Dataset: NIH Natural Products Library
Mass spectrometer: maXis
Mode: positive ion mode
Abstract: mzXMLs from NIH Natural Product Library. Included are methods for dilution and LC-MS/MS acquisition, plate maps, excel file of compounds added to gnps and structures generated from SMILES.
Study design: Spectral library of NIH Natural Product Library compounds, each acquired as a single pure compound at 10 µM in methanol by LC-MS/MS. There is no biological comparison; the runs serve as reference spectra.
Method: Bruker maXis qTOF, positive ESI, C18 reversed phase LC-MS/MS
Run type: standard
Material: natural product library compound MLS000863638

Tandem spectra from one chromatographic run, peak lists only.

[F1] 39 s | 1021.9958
strong (>30%): 498.4806 523.2249 551.7429 695.6943 732.5710 787.7375 943.9835 944.0078 944.9958 945.0114

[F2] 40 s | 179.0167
strong (>30%): 101.0036 121.1002 126.9425 131.9742 135.0951
medium (5-30%): 128.0302

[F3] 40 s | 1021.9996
strong (>30%): 943.9869
medium (5-30%): 107.9696 479.5384 523.8850 611.7032 741.7355 808.7224 825.0195 883.9755 893.8674

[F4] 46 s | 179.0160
strong (>30%): 101.0011 116.9832 133.4945 174.9782

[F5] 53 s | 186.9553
strong (>30%): 121.7932 126.9670 167.9339
medium (5-30%): 166.0025

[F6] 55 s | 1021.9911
strong (>30%): 363.3716 602.6607 943.9937 945.0011
medium (5-30%): 699.7642 735.6725 740.5824 781.6948 839.4320 944.0864

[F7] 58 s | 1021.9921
strong (>30%): 101.0024 434.9954 650.1376 716.2752 733.1147 778.8192 880.5582 943.9885 944.9832 945.9570

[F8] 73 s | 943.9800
strong (>30%): 393.2870 513.1451 929.0060 943.9933
medium (5-30%): 364.8416 378.9773 680.7003 694.0480 743.7709 922.0067

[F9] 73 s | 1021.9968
strong (>30%): 943.9783 945.0039
medium (5-30%): 120.1037 360.3581 598.7342 705.5256 776.1404 838.6714 943.5916 943.8484

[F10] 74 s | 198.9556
strong (>30%): 138.9534 156.9594 158.9556 174.9705
medium (5-30%): 128.9577 171.0814

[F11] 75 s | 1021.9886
strong (>30%): 193.0429 605.1548 699.7217 826.1296 944.0049 944.9792 945.9948
medium (5-30%): 804.6756 864.7050 935.7813

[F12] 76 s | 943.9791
strong (>30%): 775.6735 813.3023 943.9755
medium (5-30%): 336.8347 512.9144 539.7287 601.9615 621.7270 708.8801 779.6586

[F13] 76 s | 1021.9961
strong (>30%): 943.9861 944.9999
medium (5-30%): 159.1335 684.7711 696.9337 799.6357 865.9142 882.0536 889.0424 945.4312

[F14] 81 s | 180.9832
strong (>30%): 97.9742 101.9521 113.9632 140.9521

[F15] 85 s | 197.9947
strong (>30%): 128.9507 156.9592 158.9604 168.0657 174.9715
medium (5-30%): 109.9913 146.0519 151.0392

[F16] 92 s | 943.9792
strong (>30%): 499.0097 621.8215 624.7332 666.8387 711.8456 943.9922
medium (5-30%): 190.9662 932.4233 938.2424
weak (<5%): 719.6810

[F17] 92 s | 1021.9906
strong (>30%): 101.0043 816.1430 943.9927
medium (5-30%): 409.0157 691.9147 744.7256 888.0222 901.7158 922.0054 946.0190

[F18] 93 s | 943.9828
strong (>30%): 782.9407 943.9884
medium (5-30%): 251.1359 597.7936
weak (<5%): 421.7400 672.5349

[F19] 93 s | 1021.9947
strong (>30%): 414.8405 657.9510 794.1745 943.9952 944.0485
medium (5-30%): 685.7401 729.6379 787.0058 881.6516 944.9648

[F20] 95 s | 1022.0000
strong (>30%): 528.5012 581.7186 619.6647 781.6722 887.5185 889.6128 932.0043 943.9911 944.1044 945.0350

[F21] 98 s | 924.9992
strong (>30%): 922.0125 923.0111
medium (5-30%): 321.9281 655.9665 677.9836 789.9846
weak (<5%): 250.9167 545.9600 808.0036

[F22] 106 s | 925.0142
strong (>30%): 922.0098 923.0125
medium (5-30%): 229.9205 256.9699 321.9319 565.9659 677.9803 789.9867 790.9857
weak (<5%): 200.9509

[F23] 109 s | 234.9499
strong (>30%): 105.0324 113.0704 148.0817 195.9182 216.9409
medium (5-30%): 168.9285 178.9255 184.9956 186.9852

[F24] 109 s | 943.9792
strong (>30%): 498.4846 653.7252 676.6699 697.3903 790.0679 943.9766
medium (5-30%): 380.9161 680.8024 692.6889 743.1884

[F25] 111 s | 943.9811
strong (>30%): 132.9844 177.0377 191.0624 420.2373 692.6372 781.6717 943.9822
medium (5-30%): 161.0146 868.6867
weak (<5%): 876.8154

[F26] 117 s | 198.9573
strong (>30%): 96.9397 120.9426 138.9546 156.9667 174.9781 176.9688

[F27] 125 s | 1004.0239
strong (>30%): 464.8346 467.3913 522.8018 565.9899 621.6777 716.6808 753.7254 796.7908 943.9987
medium (5-30%): 944.9604

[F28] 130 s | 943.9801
strong (>30%): 188.9798 386.8082 446.6622 462.7252 533.8535 588.7714 609.2539 691.0294 710.6823 862.8765

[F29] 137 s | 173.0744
strong (>30%): 112.0737 112.6201 138.9524 158.0632

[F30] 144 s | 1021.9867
strong (>30%): 353.1474 504.8329 668.8702 751.0500 943.9570 944.0002 944.0792
medium (5-30%): 534.3967 732.6841 979.6568

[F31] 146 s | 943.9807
strong (>30%): 238.9670 469.7173 772.5886 943.9807
medium (5-30%): 248.8668 358.1241 412.8240 494.7325 733.6645 802.8691

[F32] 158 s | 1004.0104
strong (>30%): 147.9608 488.1810 526.7686 565.9664 943.9902
medium (5-30%): 577.7125 677.9866 816.0980 922.0120 944.9975

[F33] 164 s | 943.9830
strong (>30%): 422.7581 943.9907
medium (5-30%): 545.6119 650.7924 701.7966 797.1045 866.1947
weak (<5%): 836.9757

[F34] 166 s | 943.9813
strong (>30%): 97.0221 107.9718 269.0901 356.9806 403.8800 530.8834 537.5121 574.7076 682.6174 782.5798

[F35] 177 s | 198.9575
strong (>30%): 156.9612 158.9780
medium (5-30%): 101.9489 158.9579 169.0788 174.9835

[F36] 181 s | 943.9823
strong (>30%): 135.0050 425.7800 570.9059 629.1187 647.8668 740.7714 746.6985 789.9962 820.7665 941.9832

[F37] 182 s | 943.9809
strong (>30%): 133.9870 446.9402 491.7622 548.7547 607.2222 784.7683 943.9894
medium (5-30%): 615.7280 672.7051 789.9844

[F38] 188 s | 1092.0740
strong (>30%): 171.0995 873.6982 912.7405
medium (5-30%): 187.0616 596.8990 636.6794 729.1440 817.7874 897.1857 921.1357

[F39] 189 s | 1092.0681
strong (>30%): 171.0607 171.0996
medium (5-30%): 133.1290 169.0781 555.4141 762.7129 804.6921 838.0995 889.6656 944.0120

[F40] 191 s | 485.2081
strong (>30%): 97.0435 192.8823 202.9362 268.9133 312.8826 334.2022 410.8513 441.8004 455.2420 466.2512

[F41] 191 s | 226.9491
strong (>30%): 153.0588 162.9142 166.9656 174.9780 184.9738 202.9248

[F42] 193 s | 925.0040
strong (>30%): 922.0078 923.0124
medium (5-30%): 229.9195 319.9354 566.0081 657.9761 677.9811 789.9924 791.0167
weak (<5%): 342.9474

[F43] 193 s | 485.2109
strong (>30%): 179.1066 187.0342 253.9001 266.0197 305.8883 309.2952 318.3351 330.9177 386.8750 393.2863

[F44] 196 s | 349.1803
strong (>30%): 106.1122 110.9052 121.1023 136.9170 152.0583 160.0814 189.1031 201.0636 214.9812 242.0289

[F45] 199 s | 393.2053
strong (>30%): 149.0181 152.9555 167.1998 221.0082 243.1108 281.0617 283.7776 380.6872
medium (5-30%): 368.2474

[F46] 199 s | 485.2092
strong (>30%): 197.9768 213.0886 249.2564 284.8784 291.9528 309.9115 351.8805 415.1566 415.8544 428.8448

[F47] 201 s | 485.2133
strong (>30%): 485.2163
medium (5-30%): 134.9701 212.0932 256.8994 287.0897 290.8282 316.0910 372.8217 420.3880 436.8404

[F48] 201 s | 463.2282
strong (>30%): 171.9503 218.9713 246.1458 273.1219
medium (5-30%): 146.9721 161.0170 274.1311 294.9906 369.7805 463.2242

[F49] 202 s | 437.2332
strong (>30%): 437.2374
medium (5-30%): 177.1912 209.8325 214.9170 270.8490 310.1848 321.1714 330.8415 364.1036 434.5223

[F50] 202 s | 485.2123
strong (>30%): 194.9360 241.9143 265.0305 265.7275 267.1049 270.8883 383.9131 428.8611 464.2464 472.0797

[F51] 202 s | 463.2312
strong (>30%): 135.8386 156.9516 170.9522 245.1263 256.8867 273.1256 274.1290 335.7942 404.3074 463.2253

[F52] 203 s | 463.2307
strong (>30%): 245.1285 273.1259
medium (5-30%): 113.0620 143.8712 168.0218 174.0946 189.0512 191.1125 274.1232 293.1444

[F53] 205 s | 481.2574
strong (>30%): 481.2626
medium (5-30%): 173.1268 216.8501 241.0824 259.9265 271.0915 325.3942 395.4324 426.4124 427.8891

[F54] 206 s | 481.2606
strong (>30%): 223.0010 262.8575 263.1093 280.9081 342.8517 350.4034 354.9372 481.2666
medium (5-30%): 233.0719 274.8533

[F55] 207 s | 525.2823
strong (>30%): 150.9657 181.9439 191.9079 204.7891 307.9770 322.8466 323.1042 360.8148 413.9087 471.0038

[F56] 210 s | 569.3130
strong (>30%): 199.1070 211.1349 236.9531 274.1082 303.8519 442.0099 476.8358 526.2978 544.7433 567.2404

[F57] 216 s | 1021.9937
strong (>30%): 101.0024 133.9845 176.0431 649.8885 733.7017 788.1946 797.1883 943.9668 944.0098 944.9894

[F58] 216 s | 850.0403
strong (>30%): 276.9789 349.0079 367.0945 386.2133 487.9469 560.6557 580.8201 615.7704 695.9874 807.9993

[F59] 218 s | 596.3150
strong (>30%): 135.0807 406.2247 524.9239
medium (5-30%): 286.1519 337.8982 363.8719 404.8212 430.2017 440.8722 596.3160

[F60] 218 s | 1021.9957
strong (>30%): 517.0829 658.7984 708.7524 746.2083 773.7949 788.2341 837.2060 878.1265 943.9805 944.0209
